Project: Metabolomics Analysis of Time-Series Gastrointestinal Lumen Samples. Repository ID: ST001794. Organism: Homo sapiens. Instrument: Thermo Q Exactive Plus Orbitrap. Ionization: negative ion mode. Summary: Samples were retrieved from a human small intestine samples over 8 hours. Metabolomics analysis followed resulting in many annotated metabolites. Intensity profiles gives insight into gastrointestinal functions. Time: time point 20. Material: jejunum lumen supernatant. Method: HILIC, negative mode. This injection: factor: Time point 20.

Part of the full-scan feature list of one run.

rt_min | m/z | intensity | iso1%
6.09 | 277.024 | 7.5e4 | -
6.10 | 362.096 | 9.0e4 | -
6.11 | 116.927 | 4.5e5 | -
6.11 | 413.276 | 8.2e4 | 23
6.12 | 100.932 | 3.0e5 | -
6.12 | 87.007 | 8.6e4 | -
6.12 | 117.927 | 6.6e4 | -
6.12 | 97.003 | 2.8e5 | -
6.12 | 140.984 | 1.2e5 | -
6.12 | 116.927 | 4.5e5 | -
6.13 | 61.987 | 3.5e5 | -
6.13 | 208.933 | 2.6e5 | -
6.13 | 210.930 | 1.2e5 | -
6.13 | 92.926 | 8.0e4 | -
6.13 | 165.021 | 7.2e4 | -
6.13 | 173.003 | 6.8e4 | -
6.14 | 97.003 | 2.8e5 | -
6.14 | 140.984 | 1.2e5 | -
6.14 | 172.956 | 8.6e4 | -
6.14 | 112.984 | 5.0e5 | -
6.15 | 100.932 | 3.0e5 | -
6.15 | 65.013 | 1.7e5 | -
6.16 | 443.154 | 1.0e5 | 19
6.17 | 316.165 | 5.3e5 | 20
6.17 | 215.032 | 2.5e5 | -
6.18 | 115.919 | 1.6e5 | -
6.18 | 87.007 | 9.1e4 | -
6.18 | 217.029 | 8.7e4 | -
6.19 | 528.262 | 3.5e5 | 35
6.19 | 140.984 | 1.4e5 | -
6.19 | 480.295 | 1.0e5 | 27
6.21 | 493.243 | 6.2e5 | 29
6.21 | 116.927 | 4.3e5 | -
6.21 | 65.013 | 2.6e5 | -
6.21 | 279.147 | 1.3e5 | 16
6.21 | 311.158 | 7.6e4 | 13
6.21 | 112.984 | 4.8e5 | -
6.22 | 263.139 | 3.8e5 | 17
6.22 | 61.987 | 2.7e5 | -
6.22 | 263.079 | 1.7e5 | 8
